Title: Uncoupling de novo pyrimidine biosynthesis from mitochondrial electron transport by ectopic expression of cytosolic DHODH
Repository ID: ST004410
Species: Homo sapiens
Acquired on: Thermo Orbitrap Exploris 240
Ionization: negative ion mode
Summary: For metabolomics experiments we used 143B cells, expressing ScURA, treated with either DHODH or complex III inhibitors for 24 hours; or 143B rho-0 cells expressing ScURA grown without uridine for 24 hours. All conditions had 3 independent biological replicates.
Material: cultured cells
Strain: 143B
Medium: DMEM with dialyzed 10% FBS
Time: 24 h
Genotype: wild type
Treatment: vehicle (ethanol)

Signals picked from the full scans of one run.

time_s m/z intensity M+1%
87 143.071 1.2e5 -
88 417.073 3.4e5 -
89 171.103 1.3e6 -
89 61.000 6.7e5 -
89 219.103 2.7e5 -
89 209.013 2.1e5 -
90 556.325 2.5e5 -
91 228.160 1.4e6 -
91 229.156 6.4e5 -
91 102.056 1.6e5 -
92 328.249 3.0e5 -
92 187.007 2.4e5 -
93 89.043 3.4e5 -
93 185.118 2.4e5 -
94 237.124 2.0e6 -
94 214.145 1.1e6 -
94 157.087 5.5e5 -
94 183.103 4.6e5 -
94 185.082 3.4e5 -
94 131.071 3.4e5 -
94 199.098 3.2e5 -
94 173.118 3.1e5 -
95 454.111 2.2e6 -
95 190.054 1.6e6 -
95 283.119 1.2e6 17
95 186.114 8.2e5 -
95 202.108 7.7e5 -
95 188.093 3.8e5 -
95 171.066 3.5e5 -
95 143.071 3.3e5 -
95 187.098 3.1e5 -
95 201.077 1.7e5 -
97 178.903 4.3e5 -
97 86.000 3.2e5 -
98 307.112 6.3e5 -
98 174.957 3.6e5 -
98 85.030 3.3e5 -
98 115.076 2.9e5 -
98 176.039 1.6e5 -
98 68.996 1.5e5 -
99 226.863 5.2e5 -
99 87.009 2.7e5 -
99 352.040 1.2e5 -
100 169.098 3.3e5 -
100 121.029 2.3e5 -
103 281.099 4.8e5 -
103 84.009 3.0e5 -
103 114.020 2.3e5 -
104 353.048 1.8e6 23
104 437.213 6.8e5 -
104 93.035 2.4e5 -
104 159.066 2.0e5 -
104 237.134 1.7e5 -
105 94.981 7.2e5 -
105 240.085 5.1e5 -
105 262.067 1.9e5 -
106 88.040 2.7e5 -
106 259.120 2.2e5 -
106 74.025 1.4e5 -
106 429.191 1.4e5 -
107 91.022 1.0e6 -
108 375.030 2.5e5 -
108 116.928 1.8e5 -
108 269.249 1.7e5 -
111 143.108 2.3e5 -
111 71.014 1.5e5 -
112 61.000 6.4e5 -
113 299.027 2.2e5 -
113 131.071 1.6e5 -
115 128.997 4.3e5 -
115 377.141 1.7e5 -
115 188.939 1.2e5 -
116 430.993 1.7e5 -
116 199.134 1.7e5 -
117 184.961 3.4e5 -
118 290.029 2.6e5 -
118 185.155 2.4e5 -
118 162.960 2.3e5 -
119 206.047 3.6e5 -
121 325.184 1.7e5 -
122 100.986 3.0e5 -
122 168.050 1.9e5 -
122 377.141 1.8e5 -
123 199.000 3.2e5 -
123 102.056 1.8e5 -
124 228.932 3.1e5 -
124 122.968 2.0e5 -
125 250.037 1.5e5 -
126 312.011 2.5e5 -
126 60.981 1.6e5 -
127 60.999 5.1e5 -
127 178.903 1.7e5 -
129 98.949 9.7e5 -
129 100.946 3.5e5 -
129 297.243 2.9e5 -
129 85.030 1.2e5 -
130 74.025 1.3e5 -
131 129.092 1.9e5 -
133 157.087 2.6e5 -
133 213.186 1.5e5 -
134 169.098 1.7e5 -
136 293.176 3.6e5 -
136 820.570 1.7e5 -
137 162.903 2.4e5 -
138 115.004 2.8e5 -
138 221.155 2.3e5 -
138 269.249 2.2e5 -
139 138.020 2.2e5 -
140 115.040 5.8e5 -
140 235.121 4.2e5 -
140 162.982 1.9e5 -
140 71.014 1.7e5 -
141 205.160 2.5e5 -
141 143.108 2.2e5 -
141 154.087 2.2e5 -
142 375.030 5.4e5 -
142 239.140 5.3e5 -
142 426.285 5.2e5 -
142 257.240 3.9e5 -
142 325.184 3.0e5 -
142 311.169 2.8e5 -
142 68.996 2.1e5 -
143 224.166 3.8e5 -
143 304.167 3.8e5 -
143 185.082 2.2e5 -
144 129.056 6.5e5 -
144 226.863 5.2e5 -
144 134.047 5.0e5 -
144 187.109 4.4e5 -
144 171.066 2.6e5 -
144 185.155 1.8e5 -
144 252.088 5.6e5 -
144 87.045 5.5e5 -
145 454.111 1.9e6 25
145 226.552 7.3e5 -
145 376.133 3.3e5 -
146 85.030 3.8e5 -
146 61.001 3.8e5 -
146 169.098 2.4e5 -
147 258.146 1.9e5 -
148 217.119 3.5e5 -
148 185.118 1.9e5 -
149 137.036 1.8e5 -
150 100.986 2.6e5 -
150 166.051 1.9e5 -
151 133.992 1.8e5 -
152 122.025 3.6e5 -
153 312.011 1.6e5 -
153 146.966 1.2e5 -
154 61.000 6.1e5 -
154 117.019 3.2e5 -
155 172.098 2.6e5 -
155 269.249 1.5e5 -
155 290.029 1.4e5 -
156 192.034 2.8e5 -
157 206.047 3.2e5 -
157 178.903 2.4e5 -
157 146.025 1.5e5 -
160 74.025 1.6e5 -
160 325.184 1.4e5 -
161 60.981 2.3e5 -
162 430.992 1.4e5 -
163 199.000 2.2e5 -
163 297.243 2.1e5 -
163 199.134 1.3e5 -
165 60.990 6.5e5 -
165 60.986 5.2e5 -
165 303.081 4.4e5 -
165 166.994 2.4e5 -
166 87.009 1.0e6 -
166 281.099 8.3e5 -
166 116.929 1.8e5 -
167 459.196 5.8e5 -
167 451.173 2.2e5 -
167 220.108 2.2e5 -
168 429.191 3.9e5 26
168 236.060 1.7e5 -
170 240.085 1.1e6 -
171 60.986 4.5e5 -
171 205.160 2.3e5 -
172 259.120 7.5e5 -
172 219.110 1.4e5 -
173 219.107 2.1e6 -
173 88.040 4.2e5 -
173 522.220 2.2e5 -
173 185.155 1.8e5 -
173 68.996 1.6e5 -
173 96.009 1.4e5 -
174 143.108 1.6e5 -
174 456.234 1.5e5 -
174 285.271 1.5e5 -
174 129.092 1.2e5 -
175 260.123 1.3e5 -
175 271.228 1.1e5 -
177 262.067 3.8e5 -
178 318.029 6.4e5 -
179 134.047 2.4e5 -
180 203.104 2.1e5 -
180 162.982 1.7e5 -
180 281.160 1.6e5 -
